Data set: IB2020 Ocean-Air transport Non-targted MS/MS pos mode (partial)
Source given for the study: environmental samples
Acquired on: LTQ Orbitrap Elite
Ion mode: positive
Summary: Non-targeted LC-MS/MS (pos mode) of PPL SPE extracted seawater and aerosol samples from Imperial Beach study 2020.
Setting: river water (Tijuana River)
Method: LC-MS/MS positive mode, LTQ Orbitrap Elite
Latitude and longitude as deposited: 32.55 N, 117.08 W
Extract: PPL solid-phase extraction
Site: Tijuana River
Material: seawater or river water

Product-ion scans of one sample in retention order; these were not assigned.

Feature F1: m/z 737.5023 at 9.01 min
• 737.5000 (100%)

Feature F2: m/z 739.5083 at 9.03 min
• 738.5024 (100%)
• 738.6661 (3%)
• 739.5010 (97%)

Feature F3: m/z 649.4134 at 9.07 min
• 649.4116 (100%)
• 649.5451 (3%)

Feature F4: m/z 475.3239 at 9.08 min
• 95.0855 (1%)
• 425.2535 (1%)
• 457.2766 (1%)
• 475.3265 (100%)

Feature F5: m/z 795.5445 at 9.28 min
• 795.5415 (100%)
• 795.7236 (3%)

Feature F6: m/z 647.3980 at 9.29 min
• 647.3950 (100%)
• 647.4866 (3%)
• 647.5294 (3%)

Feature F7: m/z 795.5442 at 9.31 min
• 795.5411 (100%)
• 795.6716 (3%)
• 795.7235 (3%)

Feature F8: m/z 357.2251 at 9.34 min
• 325.2199 (2%)
• 326.2189 (1%)
• 339.2333 (1%)
• 357.2252 (100%)

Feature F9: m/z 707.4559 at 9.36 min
• 97.0895 (5%)
• 124.8920 (5%)
• 225.7936 (7%)
• 246.2915 (5%)
• 252.3094 (5%)
• 276.3080 (5%)
• 338.6552 (5%)
• 523.2647 (6%)
• 553.8962 (5%)
• 566.8094 (6%)
• 707.4523 (100%)

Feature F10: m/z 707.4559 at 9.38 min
• 707.4453 (100%)

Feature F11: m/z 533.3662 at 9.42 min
• 533.3646 (100%)

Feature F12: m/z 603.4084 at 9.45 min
• 561.3600 (1%)
• 603.4057 (100%)

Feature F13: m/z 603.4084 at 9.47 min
• 561.3583 (1%)
• 603.4055 (100%)

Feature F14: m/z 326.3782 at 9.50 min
• 325.3286 (2%)
• 326.0115 (2%)
• 326.1087 (11%)
• 326.3770 (100%)

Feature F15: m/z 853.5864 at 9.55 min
• 853.5829 (100%)
• 853.7209 (4%)
• 853.7870 (4%)

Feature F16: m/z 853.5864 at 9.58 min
• 853.5817 (100%)
• 853.7198 (4%)
• 853.7865 (4%)

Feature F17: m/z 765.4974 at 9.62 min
• 765.4929 (100%)
• 765.6662 (3%)

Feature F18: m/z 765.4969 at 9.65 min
• 765.4933 (100%)
• 765.6668 (3%)

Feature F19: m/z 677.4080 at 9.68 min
• 677.4049 (100%)

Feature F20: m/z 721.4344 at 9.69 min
• 63.0354 (1%)
• 120.8554 (1%)
• 127.9972 (1%)
• 134.9622 (1%)
• 172.0412 (1%)
• 435.8242 (1%)
• 499.2636 (1%)
• 616.0594 (1%)
• 659.9673 (1%)
• 721.4312 (100%)

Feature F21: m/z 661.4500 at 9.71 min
• 661.4468 (100%)

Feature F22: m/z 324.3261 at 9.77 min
• 324.0928 (12%)
• 324.3248 (100%)

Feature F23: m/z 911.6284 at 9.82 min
• 911.6241 (100%)
• 911.8499 (3%)

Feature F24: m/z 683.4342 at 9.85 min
• 683.4315 (100%)

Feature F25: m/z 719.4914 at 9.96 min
• 187.7910 (100%)

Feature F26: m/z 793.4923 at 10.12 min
• 385.2886 (1%)
• 793.4889 (100%)

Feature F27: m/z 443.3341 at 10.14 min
• 443.3335 (100%)

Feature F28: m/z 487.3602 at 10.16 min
• 487.3616 (100%)

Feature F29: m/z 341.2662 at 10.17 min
• 309.1827 (1%)
• 341.2651 (100%)

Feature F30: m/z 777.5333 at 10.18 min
• 309.4050 (11%)
• 777.5308 (100%)

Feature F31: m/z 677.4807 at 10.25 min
• 677.4784 (100%)

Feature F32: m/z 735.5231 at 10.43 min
• 735.5197 (100%)

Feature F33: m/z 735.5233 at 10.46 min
• 735.5201 (100%)

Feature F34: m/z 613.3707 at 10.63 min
• 515.3300 (1%)
• 613.3677 (100%)

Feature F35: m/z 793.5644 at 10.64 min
• 793.5602 (100%)
• 793.6844 (4%)
• 793.7435 (4%)

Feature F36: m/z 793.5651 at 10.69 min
• 54.9232 (1%)
• 109.0051 (1%)
• 122.1140 (1%)
• 127.1211 (1%)
• 166.0271 (1%)
• 183.9272 (1%)
• 184.0715 (1%)
• 233.1261 (1%)
• 234.0164 (1%)
• 300.2488 (1%)
• 427.4884 (1%)
• 496.1172 (1%)
• 498.1661 (1%)
• 528.4763 (1%)
• 543.7584 (1%)
• 591.6702 (1%)
• 715.2847 (1%)
• 793.5605 (100%)

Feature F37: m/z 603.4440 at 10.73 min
• 603.4419 (100%)

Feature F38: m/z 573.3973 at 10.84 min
• 573.3948 (100%)

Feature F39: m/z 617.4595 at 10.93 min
• 617.4567 (100%)

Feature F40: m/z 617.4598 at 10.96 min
• 616.4116 (2%)
• 617.4573 (100%)
• 617.5827 (3%)

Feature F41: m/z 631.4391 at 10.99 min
• 631.4359 (100%)

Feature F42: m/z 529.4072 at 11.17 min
• 81.0692 (1%)
• 95.0850 (1%)
• 109.1007 (1%)
• 123.1160 (1%)
• 133.1000 (1%)
• 135.1163 (1%)
• 145.1008 (1%)
• 149.1321 (1%)
• 159.1165 (1%)
• 175.1503 (1%)
• 231.1749 (1%)
• 249.1831 (1%)
• 285.2207 (1%)
• 465.3671 (1%)
• 477.4097 (1%)
• 497.3429 (1%)
• 511.3890 (1%)
• 529.4096 (100%)

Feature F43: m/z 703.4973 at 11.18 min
• 703.4941 (100%)

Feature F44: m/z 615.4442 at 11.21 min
• 615.4418 (100%)
• 615.5666 (3%)

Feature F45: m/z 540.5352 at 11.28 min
• 71.0254 (41%)
• 159.9677 (41%)
• 227.0966 (41%)
• 274.2094 (43%)
• 286.1102 (40%)
• 288.2158 (41%)
• 307.2746 (43%)
• 377.8137 (45%)
• 417.9288 (45%)
• 443.3266 (45%)
• 447.3362 (42%)
• 457.1964 (48%)
• 504.7716 (47%)
• 523.5231 (100%)

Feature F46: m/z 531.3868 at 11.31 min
• 530.3977 (11%)
• 531.3849 (100%)

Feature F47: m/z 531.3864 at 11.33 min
• 530.3978 (12%)
• 531.3848 (100%)

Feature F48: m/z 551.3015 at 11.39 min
• 522.2571 (1%)
• 523.3064 (3%)
• 524.3082 (1%)
• 551.2994 (100%)

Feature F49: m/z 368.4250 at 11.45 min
• 367.0949 (1%)
• 368.0575 (3%)
• 368.1077 (9%)
• 368.2351 (4%)
• 368.4232 (100%)

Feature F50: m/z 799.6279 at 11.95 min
• 283.2635 (1%)
• 565.2759 (2%)
• 567.2953 (1%)
• 579.2914 (2%)
• 580.3015 (1%)
• 581.3074 (2%)
• 582.3193 (2%)
• 596.2919 (1%)
• 597.3036 (3%)
• 799.6234 (100%)

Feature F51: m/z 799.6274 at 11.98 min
• 563.2983 (1%)
• 565.2774 (2%)
• 567.2928 (1%)
• 579.2932 (1%)
• 580.2975 (1%)
• 581.3100 (4%)
• 582.3121 (1%)
• 596.2964 (1%)
• 597.3020 (1%)
• 604.3936 (1%)
• 766.2291 (1%)
• 799.6234 (100%)

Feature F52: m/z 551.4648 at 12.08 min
• 284.2942 (1%)
• 534.5205 (1%)
• 551.4630 (100%)

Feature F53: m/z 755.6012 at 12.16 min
• 144.1016 (1%)
• 236.1483 (5%)
• 472.3596 (1%)
• 476.3344 (1%)
• 478.3520 (2%)
• 480.3653 (1%)
• 494.3452 (3%)
• 495.3466 (1%)
• 496.3607 (9%)
• 497.3648 (2%)
• 498.3749 (3%)
• 499.3777 (1%)
• 522.3757 (1%)
• 755.5967 (100%)

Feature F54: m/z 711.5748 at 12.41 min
• 283.2621 (1%)
• 311.2932 (1%)
• 312.2965 (1%)
• 711.5722 (100%)

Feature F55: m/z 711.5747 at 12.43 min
• 311.2940 (1%)
• 312.2965 (1%)
• 711.5718 (100%)

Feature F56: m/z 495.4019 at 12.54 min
• 494.5633 (11%)
• 495.3995 (100%)
• 495.5651 (5%)

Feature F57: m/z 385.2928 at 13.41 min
• 384.1330 (1%)
• 385.1413 (31%)
• 385.1770 (4%)
• 385.2908 (100%)

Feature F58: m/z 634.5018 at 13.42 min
• 309.2392 (1%)
• 348.2495 (50%)
• 349.2532 (10%)
• 362.2652 (33%)
• 363.2682 (8%)
• 376.2810 (2%)
• 634.4998 (100%)

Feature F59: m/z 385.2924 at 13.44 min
• 384.1335 (1%)
• 385.1409 (28%)
• 385.1783 (5%)
• 385.2556 (4%)
• 385.2908 (100%)

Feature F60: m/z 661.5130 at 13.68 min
• 84.0787 (8%)
• 84.0837 (1%)
• 144.0996 (2%)
• 161.1267 (1%)
• 320.2919 (2%)
• 397.3402 (5%)
• 399.3572 (2%)
• 419.2852 (45%)
• 420.2867 (5%)
• 425.3689 (3%)
• 433.2996 (1%)
• 489.3503 (2%)
• 661.5078 (100%)

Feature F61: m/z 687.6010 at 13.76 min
• 84.0805 (1%)
• 354.3354 (1%)
• 382.3292 (4%)
• 404.3087 (1%)
• 547.4651 (1%)
• 687.5978 (100%)

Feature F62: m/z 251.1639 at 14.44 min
• 89.0591 (29%)
• 121.1004 (9%)
• 133.0848 (10%)
• 159.1157 (9%)
• 173.1315 (11%)
• 177.0901 (12%)
• 177.1263 (16%)
• 191.0703 (9%)
• 191.1055 (17%)
• 191.1420 (20%)
• 195.1004 (17%)
• 201.1263 (9%)
• 205.1213 (12%)
• 219.1004 (10%)
• 219.1368 (24%)
• 233.1168 (11%)
• 233.1530 (21%)
• 251.1612 (100%)

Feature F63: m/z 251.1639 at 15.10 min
• 89.0590 (8%)
• 135.0795 (7%)
• 149.0955 (8%)
• 173.1319 (9%)
• 177.0902 (8%)
• 177.1261 (12%)
• 191.0695 (7%)
• 191.1056 (16%)
• 191.1424 (15%)
• 195.1007 (23%)
• 201.1264 (7%)
• 205.1212 (10%)
• 205.1579 (8%)
• 219.1004 (11%)
• 219.1368 (19%)
• 233.1154 (13%)
• 233.1524 (21%)
• 251.1610 (100%)

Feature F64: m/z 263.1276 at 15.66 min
• 109.1001 (24%)
• 121.1007 (22%)
• 175.1104 (35%)
• 189.0896 (34%)
• 189.1259 (29%)
• 189.1627 (35%)
• 199.1113 (22%)
• 203.0685 (38%)
• 203.1055 (100%)
• 203.1421 (40%)
• 203.1786 (29%)
• 217.1209 (73%)
• 217.1573 (27%)
• 231.1001 (34%)
• 231.1359 (31%)
• 245.1153 (97%)
• 245.1516 (55%)
• 245.2244 (27%)
